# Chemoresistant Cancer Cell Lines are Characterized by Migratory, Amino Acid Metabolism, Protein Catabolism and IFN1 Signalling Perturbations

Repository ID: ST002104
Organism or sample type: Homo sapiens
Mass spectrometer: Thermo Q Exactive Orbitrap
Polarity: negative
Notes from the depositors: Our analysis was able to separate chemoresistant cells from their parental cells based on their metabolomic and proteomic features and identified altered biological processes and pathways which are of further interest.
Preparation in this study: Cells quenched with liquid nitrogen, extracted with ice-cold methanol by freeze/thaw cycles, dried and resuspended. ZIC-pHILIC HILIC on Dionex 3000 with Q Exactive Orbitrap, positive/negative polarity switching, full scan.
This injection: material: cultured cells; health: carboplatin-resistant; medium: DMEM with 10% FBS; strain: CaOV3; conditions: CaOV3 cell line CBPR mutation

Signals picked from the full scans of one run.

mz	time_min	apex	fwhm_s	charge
227.5491	7.33	6.0e6	13	2
226.5518	7.35	6.6e7	14	2
454.1106	7.35	4.3e7	12	1
516.0294	7.35	5.9e6	15	-
87.0449	7.49	5.5e6	20	1
168.0664	7.76	4.1e7	14	1
401.6631	7.83	5.5e6	85	-
403.6610	7.83	5.4e6	75	-
230.1395	7.86	5.3e6	17	1
292.1400	7.88	9.2e6	16	1
232.7636	8.02	2.1e7	64	-
230.7660	8.02	1.1e7	64	-
234.7612	8.08	1.5e7	65	-
385.6952	8.27	1.2e7	125	-
383.6972	8.32	1.4e7	129	-
89.0243	8.32	5.6e6	12	-
236.7587	8.32	5.4e6	64	-
111.0198	8.36	1.0e7	11	1
103.0399	8.40	6.3e6	16	1
179.0348	8.41	7.1e6	16	1
381.6993	8.44	6.9e6	127	-
298.7605	8.44	6.5e6	154	-
294.7646	8.53	4.0e7	154	-
220.1006	8.56	8.4e6	13	1
437.2134	8.61	9.9e6	11	1
218.1031	8.62	9.3e7	15	1
87.0086	8.70	2.6e7	7	1
229.1336	8.73	8.5e6	15	1
352.1048	8.73	6.0e6	15	-
87.0086	8.74	2.9e7	4	1
703.2102	8.76	5.2e6	11	1
307.1118	8.77	9.4e7	15	1
228.1266	8.77	4.0e7	15	-
351.1015	8.77	3.1e7	15	-
89.0242	8.82	5.6e6	9	-
292.7668	8.94	2.4e7	154	-
296.7626	8.94	2.3e7	154	-
116.8993	9.00	8.0e6	102	-
232.7636	9.11	1.9e7	23	-
234.7612	9.11	1.5e7	23	-
230.7660	9.11	1.1e7	24	-
130.0508	9.11	7.6e6	19	1
89.0242	9.11	6.5e6	10	-
236.7587	9.11	5.2e6	25	-
190.0719	9.23	8.4e6	16	-
112.0514	9.33	8.3e6	11	1
166.0177	9.36	7.8e6	13	1
205.8320	9.46	4.8e7	154	-
89.0242	9.46	4.3e7	6	-
203.8341	9.46	4.1e7	155	-
207.8298	9.46	2.0e7	154	-
181.0504	9.47	1.8e7	15	1
89.0242	9.53	8.6e7	5	1
89.0242	9.61	1.3e8	5	-
134.8652	9.62	3.4e7	31	-
312.7307	9.62	1.8e7	162	1
111.0198	9.62	1.2e7	13	1
310.7329	9.62	9.1e6	163	-
408.1406	9.64	2.3e7	11	1
243.0619	9.64	8.0e6	13	-
371.2181	9.64	5.1e6	36	1
164.0715	9.68	2.7e8	14	1
136.8626	9.68	1.2e7	34	-
258.9908	9.68	8.6e6	11	1
261.9698	9.70	5.9e6	15	1
372.1042	9.74	1.1e7	13	1
160.0613	9.74	9.7e6	21	1
89.0242	9.76	2.8e8	9	1
114.9015	9.86	1.1e7	58	-
236.7587	9.86	5.5e6	29	-
232.7636	9.92	2.1e7	31	-
230.7660	9.92	1.1e7	51	-
234.7611	10.04	1.4e7	31	-
89.0186	10.07	5.7e6	15	-
187.0417	10.10	2.3e8	37	1
186.0453	10.10	6.0e7	37	-
277.8530	10.13	7.4e6	40	-
146.0457	10.17	5.3e6	14	-
189.0573	10.23	1.5e7	11	1
90.0275	10.24	4.4e7	19	-
89.0185	10.26	9.6e6	17	-
225.0065	10.26	5.6e6	11	-
89.0351	10.26	5.5e6	11	-
331.9083	10.26	5.1e6	24	-
217.0826	10.27	1.0e7	11	1
177.9568	10.27	5.9e6	33	-
89.0318	10.27	5.2e6	19	-
130.0871	10.29	2.4e8	14	1
89.0242	10.30	1.1e9	26	1
179.0559	10.32	5.4e7	15	1
329.9102	10.32	6.5e6	24	-
275.8552	10.35	6.5e6	39	-
128.0154	10.39	9.2e6	5	-
218.0667	10.41	1.3e7	13	1
128.0182	10.42	1.1e7	6	-
320.9973	10.42	6.2e6	24	1
227.9312	10.44	2.2e7	39	-
316.8638	10.44	8.0e6	23	-
128.0351	10.45	2.2e9	24	1
257.0776	10.45	1.1e8	17	1
225.9335	10.45	2.9e7	41	-
314.8660	10.45	7.0e6	23	-
279.0594	10.48	6.0e7	22	1
128.0256	10.48	1.5e7	21	-
318.9992	10.48	1.4e7	25	-
128.0479	10.50	1.4e7	14	-
430.0836	10.50	1.1e7	21	1
129.0325	10.50	7.5e6	22	-
128.0450	10.51	1.6e7	24	-
128.0194	10.51	1.6e7	5	-
128.0532	10.51	1.2e7	9	-
128.0272	10.53	1.4e7	15	-
128.0505	10.53	8.0e6	7	-
405.7962	10.53	5.4e6	17	-
89.0242	10.66	1.5e8	4	-
150.0170	10.66	3.0e7	28	-
212.0174	10.66	8.1e6	27	-
128.0528	10.68	1.2e7	5	-
301.0413	10.68	7.2e6	19	1
128.0158	10.68	5.9e6	7	-
89.0242	10.72	1.5e8	13	-
190.0095	10.72	9.0e6	18	1
223.7980	10.75	4.4e7	94	-
221.8002	10.75	3.0e7	94	-
225.7956	10.75	2.5e7	94	-
227.7933	10.75	6.1e6	91	-
130.0871	10.77	3.3e8	14	1
132.8676	10.86	2.8e7	99	-
146.0457	10.90	4.2e7	14	-
89.0242	10.92	1.1e8	9	-
383.6972	10.98	8.7e6	55	-
385.6953	10.98	7.2e6	60	-
298.7605	10.98	5.2e6	71	-
148.0436	11.10	5.7e7	13	1
100.9854	11.22	1.9e7	26	-
89.0242	11.28	8.0e7	6	-
265.0568	11.33	6.4e6	18	1
203.0824	11.34	4.8e7	17	1
331.0284	11.34	5.2e6	17	1
225.0643	11.36	1.5e7	18	1
89.0242	11.48	7.1e7	4	-
100.9854	11.49	2.5e7	16	-
232.7636	11.49	1.2e7	22	-
114.9015	11.49	1.1e7	42	-
234.7612	11.49	9.2e6	22	-
116.8993	11.49	7.8e6	29	-
214.8323	11.51	8.8e6	65	-
230.7660	11.51	6.3e6	23	-
89.0242	11.55	6.9e7	19	-
212.8344	11.57	7.4e6	81	-
125.8996	11.84	1.2e7	92	-
123.9018	11.86	1.7e7	105	-
89.0242	11.87	5.5e7	5	-
145.0659	11.89	9.1e6	13	-
244.9465	11.89	6.8e6	36	-
145.0385	11.90	1.8e7	26	-
145.0692	11.92	1.3e7	6	-
145.0348	11.92	1.3e7	12	-
100.9854	11.93	3.3e7	26	-
145.0308	11.93	1.0e7	17	-
207.0247	11.95	2.0e7	24	-
229.0326	11.95	1.2e7	26	-
242.9487	11.95	9.8e6	36	-
167.0323	11.96	4.1e7	27	-
101.0605	11.96	2.3e7	28	-
147.0544	11.96	2.0e7	28	1
145.0409	11.96	1.9e7	28	-
272.9965	11.96	1.7e7	25	1
333.8792	11.96	9.8e6	24	-
331.8813	11.96	9.7e6	24	-
145.0624	11.98	1.7e7	27	-
312.9890	11.99	8.2e6	24	-
145.0504	12.01	2.3e9	30	1
378.9605	12.05	6.2e6	24	-
89.0242	12.08	4.8e7	8	-
145.0280	12.08	6.1e6	11	-
156.0639	12.11	1.2e7	14	1
116.0715	12.13	1.6e8	14	1
200.0539	12.13	7.0e6	14	-
89.0242	12.20	4.3e7	5	-
100.9854	12.26	4.4e7	26	-
114.0558	12.41	4.5e7	14	1
431.9480	12.41	5.2e6	13	1
325.9843	12.43	5.2e6	13	1
100.9854	12.54	5.1e7	30	-
89.0242	12.67	3.0e7	10	-
167.0323	12.75	3.2e7	12	1
207.0248	12.75	1.7e7	13	1
272.9965	12.75	1.6e7	13	-
333.8791	12.75	6.3e6	12	-
145.0504	12.76	1.5e9	13	1
101.0605	12.76	1.5e7	13	1
378.9604	12.76	6.2e6	11	1
229.0326	12.78	8.7e6	13	-
135.0297	12.78	5.5e6	14	-
312.9890	12.79	8.3e6	14	-
389.9141	12.79	5.1e6	12	-
407.4219	12.81	1.1e7	18	-
202.0483	12.82	3.3e7	16	-
242.0409	12.82	2.1e7	17	1
